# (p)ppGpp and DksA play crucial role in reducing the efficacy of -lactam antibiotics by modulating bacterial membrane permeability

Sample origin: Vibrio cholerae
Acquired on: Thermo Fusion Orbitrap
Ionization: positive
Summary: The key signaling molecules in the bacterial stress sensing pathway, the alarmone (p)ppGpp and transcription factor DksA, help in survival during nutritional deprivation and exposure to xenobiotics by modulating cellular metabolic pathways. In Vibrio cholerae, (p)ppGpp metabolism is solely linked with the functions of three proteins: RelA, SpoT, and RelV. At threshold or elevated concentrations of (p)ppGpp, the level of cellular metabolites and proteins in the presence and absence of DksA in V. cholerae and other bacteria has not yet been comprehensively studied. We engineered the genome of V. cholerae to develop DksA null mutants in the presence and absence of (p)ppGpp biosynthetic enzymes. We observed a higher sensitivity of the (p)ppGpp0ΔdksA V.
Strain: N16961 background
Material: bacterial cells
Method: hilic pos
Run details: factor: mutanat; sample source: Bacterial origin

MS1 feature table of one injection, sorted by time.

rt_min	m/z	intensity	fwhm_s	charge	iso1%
12.51	234.2428	4.5e3	25	-	-
12.57	276.2534	7.9e3	23	-	-
12.57	344.7432	4.3e3	69	-	-
12.60	175.1635	5.1e3	12	-	-
12.60	436.6472	4.8e3	85	-	-
12.60	376.9287	4.7e3	43	-	-
12.60	392.9065	4.5e3	21	-	-
12.60	378.6809	4.2e3	68	-	-
12.63	246.7897	5.8e3	185	-	-
12.66	195.1228	8.2e3	18	-	-
12.66	584.6094	6.7e3	23	-	-
12.66	414.6181	5.1e3	64	-	-
12.66	406.7436	4.4e3	71	-	-
12.69	180.1594	9.9e3	513	-	-
12.69	113.0710	5.9e3	254	-	-
12.72	129.1023	5.5e3	174	-	-
12.72	392.6517	5.2e3	89	-	-
12.75	153.0910	4.6e3	14	-	-
12.80	684.5656	4.7e3	25	-	-
12.80	294.2914	4.5e3	71	-	-
12.80	336.7878	4.5e3	21	-	-
12.80	145.1336	4.5e3	76	-	-
12.80	315.2532	4.3e3	18	-	-
12.83	141.0053	5.3e3	62	-	-
12.83	179.1278	4.3e3	98	-	-
12.86	98.0714	6.5e3	256	-	-
12.86	484.5559	5.7e3	91	-	-
12.86	510.6768	5.7e3	82	-	-
12.86	538.1627	5.3e3	30	-	-
12.86	266.8392	4.8e3	108	-	-
12.89	234.8399	4.3e3	55	-	-
12.89	452.7181	4.3e3	12	-	-
12.95	204.2264	4.8e3	122	-	-
12.98	360.9550	5.2e3	11	-	-
12.98	390.7180	4.4e3	18	-	-
13.01	200.1839	4.7e3	158	-	-
13.01	658.5412	4.3e3	60	-	-
13.04	195.1225	7.0e3	14	-	-
13.04	450.6160	5.5e3	25	-	-
13.04	194.1540	5.1e3	23	-	-
13.04	390.6600	4.7e3	43	-	-
13.07	392.6576	5.5e3	277	-	-
13.07	223.0965	4.6e3	41	-	-
13.10	382.7050	4.6e3	86	-	-
13.13	332.1623	5.0e3	69	-	-
13.16	158.0125	4.1e4	236	-	-
13.16	376.7880	5.3e3	222	-	-
13.16	235.1905	5.3e3	37	-	-
13.16	280.2758	4.4e3	37	-	-
13.16	312.7616	4.4e3	23	-	-
13.19	289.2738	3.3e4	641	-	-
13.19	474.6031	5.1e3	178	-	-
13.22	484.0764	4.8e3	28	-	-
13.22	288.7820	4.6e3	123	-	-
13.25	460.6264	4.2e3	16	-	-
13.28	310.8203	4.8e3	43	-	-
13.31	203.0811	2.3e4	7	-	-
13.31	203.0855	1.4e4	69	-	-
13.31	118.0686	4.9e3	16	-	-
13.31	115.0885	4.5e3	153	-	-
13.34	263.2493	7.5e3	45	-	-
13.34	276.2534	7.1e3	30	-	-
13.34	326.8515	5.1e3	124	-	-
13.37	101.0962	6.7e3	699	-	-
13.37	356.7722	4.9e3	39	-	-
13.37	274.2459	4.7e3	144	-	-
13.37	97.1013	4.6e3	30	-	-
13.40	195.1226	7.5e3	20	-	-
13.40	238.1802	4.6e3	75	-	-
13.43	104.0788	5.0e3	137	-	-
13.43	434.7466	5.0e3	34	-	-
13.43	392.6516	4.4e3	41	-	-
13.46	610.6328	4.8e3	68	-	-
13.46	202.0560	4.5e3	29	-	-
13.46	170.1288	4.2e3	96	-	-
13.55	175.1329	1.0e4	32	-	-
13.55	306.2428	7.5e3	23	-	-
13.55	460.6265	4.8e3	51	-	-
13.61	85.1013	2.3e4	587	-	-
13.61	544.6559	4.5e3	52	-	-
13.64	181.0285	4.6e4	277	-	-
13.64	89.0598	1.0e4	671	-	-
13.64	378.6752	4.2e3	25	-	-
13.67	195.1227	7.4e3	18	-	-
13.67	484.5560	5.3e3	158	-	-
13.67	252.8627	4.5e3	30	-	-
13.67	684.5656	4.5e3	34	-	-
13.67	144.1020	4.3e3	66	-	-
13.69	534.5592	4.3e3	11	-	-
13.72	98.0714	4.9e3	32	-	-
13.75	175.1328	7.4e3	12	-	-
13.75	172.8514	5.5e3	99	-	-
13.75	114.0663	5.4e3	456	-	-
13.75	360.7170	5.2e3	12	-	-
13.75	544.5119	5.0e3	60	-	-
13.75	298.2207	4.8e3	21	-	-
13.75	185.0463	4.3e3	16	-	-
13.78	263.2491	7.5e3	19	-	-
13.84	99.1170	9.4e3	502	-	-
13.84	348.7592	4.7e3	48	-	-
